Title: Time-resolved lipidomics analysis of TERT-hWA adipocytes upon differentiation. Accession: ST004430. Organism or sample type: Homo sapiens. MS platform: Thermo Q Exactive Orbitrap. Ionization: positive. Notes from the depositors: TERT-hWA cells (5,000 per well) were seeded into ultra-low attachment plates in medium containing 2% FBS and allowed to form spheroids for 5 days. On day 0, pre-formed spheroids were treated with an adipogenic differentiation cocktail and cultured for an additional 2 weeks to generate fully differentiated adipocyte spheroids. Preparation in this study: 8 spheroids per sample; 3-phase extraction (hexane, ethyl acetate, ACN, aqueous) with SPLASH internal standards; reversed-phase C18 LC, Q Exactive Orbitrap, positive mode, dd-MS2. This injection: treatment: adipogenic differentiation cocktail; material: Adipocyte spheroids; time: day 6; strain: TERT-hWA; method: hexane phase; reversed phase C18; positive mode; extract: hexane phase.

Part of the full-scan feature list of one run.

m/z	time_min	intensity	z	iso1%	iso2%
283.1516	17.43	5.0e4	-	-	-
736.5439	17.43	4.1e4	-	-	-
863.6540	17.47	1.8e5	1	59	-
908.7499	17.47	9.7e4	1	64	-
901.6472	17.47	9.6e4	-	-	-
604.7906	17.47	5.5e4	-	-	-
920.7715	17.52	9.0e4	-	-	-
712.6460	17.52	6.1e4	-	-	-
994.3313	17.56	1.0e5	-	-	-
996.3311	17.56	6.8e4	-	-	-
429.2614	17.56	4.6e4	-	-	-
332.3316	17.56	4.5e4	-	-	-
332.9994	17.56	4.4e4	-	-	-
338.2691	17.56	4.4e4	-	-	-
371.8851	17.61	3.9e4	-	-	-
441.2983	17.65	2.0e5	-	-	-
867.7286	17.65	1.6e5	-	-	-
887.6516	17.65	1.3e5	1	65	-
825.6379	17.65	1.1e5	-	-	-
272.2223	17.65	5.3e4	-	-	-
672.7780	17.65	4.3e4	-	-	-
470.2463	17.65	4.3e4	-	-	-
300.2171	17.65	4.2e4	-	-	-
783.6485	17.70	1.8e5	1	56	-
918.7559	17.70	9.2e4	1	57	-
923.7117	17.70	9.1e4	1	58	-
350.9875	17.70	8.7e4	-	-	-
269.1364	17.70	7.1e4	-	-	-
271.1156	17.70	5.9e4	-	-	-
571.4358	17.70	5.2e4	-	-	-
285.2427	17.70	4.9e4	-	-	-
761.2216	17.70	3.9e4	-	-	-
266.1965	17.70	3.9e4	-	-	-
283.1757	17.70	3.7e4	-	-	-
778.6933	17.74	2.2e5	1	48	-
799.6222	17.74	6.3e4	-	-	-
349.0605	17.74	6.3e4	-	-	-
427.8472	17.74	6.2e4	-	-	-
381.3413	17.74	3.6e4	-	-	-
752.6776	17.83	1.2e5	1	51	-
757.6327	17.83	9.4e4	-	-	-
442.3032	17.83	5.4e4	-	-	-
305.2453	17.83	5.4e4	-	-	-
267.1207	17.83	5.1e4	-	-	-
276.2174	17.83	5.0e4	-	-	-
949.7267	17.83	4.6e4	-	-	-
787.8420	17.83	4.6e4	-	-	-
385.1544	17.83	4.2e4	-	-	-
985.7480	17.87	1.1e5	-	-	-
835.6798	17.87	8.8e4	-	-	-
987.6842	17.87	6.2e4	-	-	-
476.9049	17.87	4.3e4	-	-	-
252.2173	17.87	3.9e4	-	-	-
289.1413	17.87	3.5e4	-	-	-
831.7260	17.92	6.1e4	-	-	-
335.1750	17.92	5.5e4	-	-	-
293.2098	17.92	4.1e4	-	-	-
283.2262	17.96	4.9e4	-	-	-
308.2072	18.01	4.7e4	-	-	-
334.3317	18.01	4.7e4	-	-	-
830.7235	18.05	1.1e5	-	-	-
265.1423	18.05	4.6e4	-	-	-
547.4725	18.09	2.0e5	-	-	-
274.2016	18.09	6.9e4	-	-	-
762.8209	18.09	6.2e4	-	-	-
563.3705	18.09	6.1e4	-	-	-
377.3267	18.09	5.1e4	-	-	-
332.0059	18.09	4.5e4	-	-	-
432.2812	18.09	4.2e4	-	-	-
283.1903	18.09	4.0e4	-	-	-
818.6437	18.14	2.5e5	-	-	-
860.7727	18.14	2.4e5	1	56	-
874.7836	18.14	2.2e5	1	72	-
818.6595	18.14	2.1e5	-	-	-
823.5982	18.14	1.1e5	-	-	-
615.4885	18.14	6.1e4	-	-	-
295.2120	18.14	5.4e4	-	-	-
888.7644	18.14	4.3e4	-	-	-
274.1645	18.14	4.2e4	-	-	-
252.1810	18.18	7.1e4	-	-	-
882.6427	18.18	5.8e4	-	-	-
736.5439	18.18	5.4e4	-	-	-
856.7394	18.23	1.1e5	1	68	-
792.6317	18.23	1.1e5	-	-	-
792.7691	18.23	8.9e4	-	-	-
299.1470	18.23	7.0e4	-	-	-
521.4570	18.23	6.8e4	-	-	-
988.6862	18.23	6.7e4	-	-	-
751.5625	18.23	5.9e4	-	-	-
862.7850	18.27	1.7e5	1	49	-
332.2064	18.27	6.1e4	-	-	-
859.7548	18.27	5.6e4	-	-	-
429.2614	18.27	5.1e4	-	-	-
1187.9412	18.32	7.0e4	1	81	-
928.8325	18.32	6.5e4	-	-	-
594.6021	18.32	5.7e4	-	-	-
310.9133	18.37	5.7e4	-	-	-
402.3582	18.37	5.2e4	-	-	-
567.8925	18.37	4.5e4	-	-	-
750.7945	18.41	1.0e5	-	-	-
918.8131	18.41	7.1e4	-	-	-
434.7807	18.41	6.0e4	-	-	-
495.8344	18.41	5.6e4	-	-	-
272.2588	18.41	5.5e4	-	-	-
740.6774	18.46	1.9e5	1	56	-
745.6326	18.46	1.2e5	1	56	-
322.2228	18.46	5.1e4	-	-	-
900.8003	18.46	4.5e4	-	-	-
882.7556	18.50	9.8e4	1	56	-
887.7120	18.50	6.9e4	-	-	-
476.9048	18.50	4.4e4	-	-	-
949.8055	18.55	6.3e4	-	-	-
479.3938	18.55	4.7e4	-	-	-
283.1518	18.55	4.7e4	-	-	-
583.8799	18.59	1.7e5	-	-	-
560.5216	18.59	6.0e4	-	-	-
588.5532	18.59	5.3e4	-	-	-
285.1312	18.59	5.2e4	-	-	-
439.8725	18.59	4.8e4	-	-	-
332.9160	18.59	4.6e4	-	-	-
384.3476	18.59	4.1e4	-	-	-
271.1155	18.64	6.2e4	-	-	-
408.9182	18.64	5.5e4	-	-	-
442.3033	18.64	5.1e4	-	-	-
420.9685	18.64	4.9e4	-	-	-
271.0332	18.64	4.8e4	-	-	-
987.6848	18.68	1.6e5	1	66	-
335.1749	18.68	5.5e4	-	-	-
267.1206	18.68	5.1e4	-	-	-
394.3018	18.68	4.9e4	-	-	-
257.0998	18.68	4.7e4	-	-	-
308.2072	18.68	4.4e4	-	-	-
1003.6595	18.73	1.1e5	-	-	-
1010.7606	18.73	9.1e4	-	-	-
908.7710	18.73	5.7e4	-	-	-
332.9994	18.73	4.6e4	-	-	-
385.7758	18.73	4.6e4	-	-	-
827.6541	18.77	2.2e5	1	50	-
972.8026	18.77	8.1e4	1	65	-
313.1621	18.77	6.7e4	-	-	-
251.1635	18.77	5.8e4	-	-	-
329.2302	18.77	5.1e4	-	-	-
311.1469	18.77	4.7e4	-	-	-
946.7868	18.82	1.4e5	1	64	-
951.7416	18.82	9.4e4	1	70	-
348.9905	18.82	8.6e4	-	-	-
391.1076	18.82	5.2e4	-	-	-
408.2308	18.82	4.1e4	-	-	-
863.7113	18.86	2.2e5	1	61	-
553.4602	18.86	2.1e5	1	39	-
780.7090	18.86	2.0e5	1	50	-
785.6641	18.86	1.4e5	1	51	-
422.3269	18.86	1.0e5	-	-	-
879.6851	18.86	7.2e4	-	-	-
606.7878	18.86	5.3e4	-	-	-
285.2984	18.86	5.2e4	-	-	-
709.8263	18.91	9.0e4	-	-	-
1156.8354	18.91	8.5e4	-	-	-
349.0605	18.91	6.4e4	-	-	-
719.8550	18.91	6.4e4	-	-	-
251.1276	18.91	6.2e4	-	-	-
959.7475	18.95	1.8e5	1	71	-
975.7207	18.95	1.5e5	-	-	-
384.2081	18.95	7.3e4	-	-	-
470.8126	18.95	6.1e4	-	-	-
260.1940	18.95	5.9e4	-	-	-
889.7275	18.99	9.5e4	-	-	-
443.3349	18.99	8.9e4	-	-	-
272.9413	18.99	4.4e4	-	-	-
1133.7593	19.04	9.3e4	-	-	-
651.8677	19.04	8.3e4	-	-	-
754.6933	19.04	6.4e4	-	-	-
478.1789	19.04	5.5e4	-	-	-
583.3784	19.08	8.1e4	-	-	-
381.3408	19.08	6.1e4	-	-	-
400.2977	19.08	5.9e4	-	-	-
909.6689	19.13	1.3e5	-	-	-
987.6832	19.13	1.3e5	1	52	-
1055.6723	19.13	1.2e5	-	-	-
936.6898	19.13	7.0e4	-	-	-
736.5437	19.13	6.0e4	-	-	-
299.2583	19.13	5.6e4	-	-	-
268.1757	19.13	5.3e4	-	-	-
575.5039	19.18	1.9e5	1	43	-
261.1312	19.22	7.7e4	-	-	-
262.1653	19.22	6.3e4	-	-	-
646.4594	19.22	5.9e4	-	-	-
910.6713	19.27	1.2e5	1	50	-
820.8667	19.27	1.2e5	-	-	-
863.7904	19.31	2.6e5	1	50	-
883.6536	19.31	1.8e5	1	55	-
961.6665	19.31	1.5e5	-	-	-
1029.6585	19.31	1.2e5	-	-	-
821.8466	19.31	1.1e5	-	-	-
959.7917	19.31	9.0e4	-	-	-
271.2267	19.31	6.2e4	-	-	-
928.8328	19.31	5.9e4	-	-	-
563.3703	19.31	5.0e4	-	-	-
770.8519	19.36	1.4e5	-	-	-
285.2425	19.36	6.0e4	-	-	-
289.1413	19.36	5.5e4	-	-	-
615.4886	19.36	5.2e4	-	-	-
700.6286	19.40	2.4e5	1	51	-
956.8659	19.40	8.7e4	-	-	-
521.4571	19.40	7.7e4	-	-	-
303.2896	19.40	6.2e4	-	-	-
356.3889	19.40	5.6e4	-	-	-
878.8167	19.45	2.0e5	-	-	-
705.5830	19.45	1.1e5	-	-	-
330.3005	19.45	4.7e4	-	-	-
702.8646	19.49	2.0e5	-	-	-
723.6629	19.49	1.4e5	-	-	-
936.8014	19.49	1.1e5	-	-	-
288.1806	19.49	5.5e4	-	-	-
692.8358	19.54	2.1e5	-	-	-
910.7864	19.54	1.7e5	1	75	-
969.7332	19.54	8.5e4	-	-	-
504.3622	19.54	7.1e4	-	-	-
751.5629	19.54	5.7e4	-	-	-
953.7584	19.58	2.5e5	1	80	-
974.8145	19.58	1.3e5	1	55	-
915.7432	19.58	8.1e4	-	-	-
378.9008	19.58	7.9e4	-	-	-
789.6393	19.58	6.7e4	-	-	-
268.1757	19.58	5.7e4	-	-	-
368.2922	19.58	4.8e4	-	-	-
400.8279	19.63	7.0e4	-	-	-
381.3410	19.63	5.0e4	-	-	-
590.3974	19.63	4.7e4	-	-	-
536.8039	19.67	5.5e4	-	-	-
332.9993	19.67	5.3e4	-	-	-
943.7168	19.72	1.8e5	1	76	-
446.8884	19.72	7.6e4	-	-	-
271.1155	19.72	7.6e4	-	-	-
470.8127	19.72	5.7e4	-	-	-
310.9132	19.72	4.9e4	-	-	-
335.1749	19.76	5.9e4	-	-	-
553.4603	19.81	1.9e5	1	39	-
336.1289	19.81	1.1e5	-	-	-
385.7758	19.81	6.4e4	-	-	-
349.0604	19.81	6.3e4	-	-	-
731.5987	19.86	1.2e5	1	72	-
481.2850	19.86	8.7e4	-	-	-
469.3298	19.86	8.3e4	-	-	-
350.9874	19.86	8.0e4	-	-	-
311.2562	19.86	6.5e4	-	-	-
907.7171	19.86	6.5e4	-	-	-
1187.8857	19.86	5.4e4	-	-	-
267.1207	19.86	5.1e4	-	-	-
891.7422	19.90	2.4e5	1	65	22
348.9906	19.90	8.3e4	-	-	-
425.2154	19.90	8.3e4	-	-	-
301.9007	19.90	8.0e4	-	-	-
331.2233	19.90	6.9e4	-	-	-
686.4404	19.90	6.8e4	-	-	-
415.2728	19.90	6.4e4	-	-	-
468.8158	19.90	6.2e4	-	-	-
402.8250	19.90	5.7e4	-	-	-
420.9688	19.90	5.4e4	-	-	-
538.8005	19.90	5.4e4	-	-	-
253.1418	19.90	5.0e4	-	-	-
971.7480	19.94	2.3e5	1	65	29
393.2979	19.94	1.9e5	-	-	-
978.8482	19.94	8.4e4	-	-	-
384.2080	19.94	7.1e4	-	-	-
351.5781	19.94	6.0e4	-	-	-
815.7847	19.99	1.3e5	-	-	-
829.6698	19.99	1.2e5	-	-	-
450.3583	19.99	6.9e4	-	-	-
499.9054	19.99	6.7e4	-	-	-
408.9168	19.99	6.2e4	-	-	-
709.5153	19.99	5.7e4	-	-	-
981.7850	19.99	5.3e4	-	-	-
672.7785	19.99	4.8e4	-	-	-
1128.8029	20.03	1.2e5	1	84	-
917.7565	20.03	1.1e5	-	-	-
954.8389	20.03	7.4e4	-	-	-
427.8471	20.03	6.1e4	-	-	-
268.1755	20.03	5.2e4	-	-	-
828.8106	20.08	1.0e5	-	-	-
1131.8220	20.08	6.4e4	-	-	-
293.1735	20.08	5.7e4	-	-	-
272.2587	20.08	5.6e4	-	-	-
762.8212	20.08	5.4e4	-	-	-
514.8765	20.08	4.8e4	-	-	-
1015.7148	20.12	7.6e4	-	-	-
916.8337	20.17	2.5e5	1	54	-
782.7238	20.17	1.9e5	1	60	-
976.8319	20.17	1.1e5	1	79	58
937.7000	20.17	9.5e4	-	-	-
400.2978	20.17	7.7e4	-	-	-
476.9047	20.17	5.1e4	-	-	-
329.2303	20.17	4.8e4	-	-	-
603.5360	20.21	7.4e4	-	-	-
270.9780	20.21	5.8e4	-	-	-
299.1469	20.26	6.0e4	-	-	-
912.8025	20.30	2.4e5	1	71	-
891.8193	20.30	2.3e5	-	-	-
938.8166	20.30	1.5e5	1	73	-
385.2923	20.30	5.0e4	-	-	-
989.6987	20.34	1.6e5	1	49	-
1057.6866	20.34	1.4e5	-	-	-
938.7028	20.34	1.0e5	-	-	-
563.3704	20.34	6.9e4	-	-	-
911.6839	20.39	2.0e5	1	51	-
324.2749	20.39	1.7e5	-	-	-
577.5188	20.39	1.6e5	-	-	-
296.2073	20.39	9.2e4	-	-	-
571.4618	20.39	9.0e4	-	-	-
351.3303	20.39	8.9e4	-	-	-
827.7868	20.44	2.2e5	-	-	-
970.7272	20.44	1.8e5	1	76	-
892.7118	20.44	1.7e5	-	-	-
945.8803	20.44	1.2e5	1	67	-
1038.7175	20.44	1.2e5	-	-	-
560.4238	20.44	9.3e4	-	-	-
912.8867	20.44	8.9e4	-	-	-
894.7119	20.44	7.6e4	-	-	-
830.7355	20.48	1.8e5	1	73	-
812.7726	20.48	1.7e5	-	-	-
968.8502	20.48	7.5e4	-	-	-
368.2918	20.48	6.9e4	-	-	-
295.2118	20.48	5.7e4	-	-	-
368.4254	20.48	5.6e4	-	-	-
293.2103	20.48	5.3e4	-	-	-
892.8318	20.53	1.9e5	1	61	-
1186.8792	20.53	1.0e5	1	95	-
422.2901	20.53	6.1e4	-	-	-
332.3313	20.53	5.5e4	-	-	-
713.5587	20.57	1.2e5	-	-	-
256.1759	20.57	7.6e4	-	-	-
541.4512	20.57	6.0e4	-	-	-
735.5395	20.62	1.5e5	-	-	-
736.5433	20.62	1.4e5	-	-	-
478.1787	20.62	6.7e4	-	-	-
957.7896	20.66	2.2e5	1	78	-
615.4884	20.66	5.5e4	-	-	-
921.7332	20.71	2.0e5	-	-	-
817.6703	20.71	2.0e5	1	51	-
909.7320	20.71	1.8e5	1	67	-
504.3627	20.71	5.9e4	-	-	-
709.5157	20.75	5.7e4	-	-	-
914.8186	20.80	2.1e5	-	-	-
285.2984	20.80	5.0e4	-	-	-
947.7480	20.84	2.2e5	1	59	-
978.8487	20.84	1.0e5	1	69	-
852.7163	20.84	8.7e4	-	-	-
538.8008	20.84	5.9e4	-	-	-
536.8037	20.84	5.2e4	-	-	-
272.2588	20.84	5.1e4	-	-	-
257.0999	20.84	4.7e4	-	-	-
606.7883	20.84	4.6e4	-	-	-
481.2850	20.89	8.1e4	-	-	-
389.2544	20.89	5.4e4	-	-	-
762.8216	20.89	5.1e4	-	-	-
631.8102	20.89	5.0e4	-	-	-
919.7738	20.93	1.2e5	1	59	-
577.5399	20.93	9.8e4	-	-	-
841.6698	20.93	4.9e4	-	-	-
815.7118	20.98	1.2e5	1	56	-
325.2209	20.98	7.3e4	-	-	-
896.8024	20.98	5.7e4	-	-	-
940.8345	21.02	1.6e5	1	62	-
857.7018	21.02	1.2e5	-	-	-
851.7082	21.02	1.0e5	-	-	-
945.7896	21.02	9.5e4	-	-	-
439.8728	21.02	5.1e4	-	-	-
335.1749	21.07	5.2e4	-	-	-
283.1518	21.07	4.7e4	-	-	-
378.9009	21.11	8.1e4	-	-	-
311.2565	21.11	5.4e4	-	-	-
276.2174	21.11	4.6e4	-	-	-
975.7619	21.16	1.3e5	1	62	-
902.9118	21.16	1.2e5	-	-	-
944.8653	21.16	9.5e4	1	68	-
638.6573	21.16	6.4e4	-	-	-
274.2016	21.16	5.6e4	-	-	-
544.8925	21.16	4.6e4	-	-	-
915.8221	21.20	1.4e5	-	-	-
972.8972	21.20	1.3e5	1	88	-
958.8808	21.20	1.2e5	1	72	-
368.2650	21.20	5.0e4	-	-	-
760.8232	21.25	1.6e5	-	-	-
603.5358	21.25	1.1e5	-	-	-
838.8394	21.25	9.5e4	-	-	-
330.3007	21.29	5.5e4	-	-	-
332.9994	21.29	5.4e4	-	-	-
949.7474	21.34	2.3e5	1	64	-
946.8809	21.34	2.2e5	1	69	-
577.5196	21.34	1.5e5	1	43	-
939.7164	21.34	7.6e4	-	-	-
385.7758	21.34	6.1e4	-	-	-
480.1582	21.34	5.7e4	-	-	-
357.1470	21.34	4.6e4	-	-	-
773.2767	21.34	4.5e4	-	-	-
876.8915	21.38	2.2e5	1	59	-
918.8467	21.38	1.7e5	1	70	-
876.7318	21.38	1.4e5	1	77	-
355.2892	21.38	7.2e4	-	-	-
288.2254	21.38	5.4e4	-	-	-
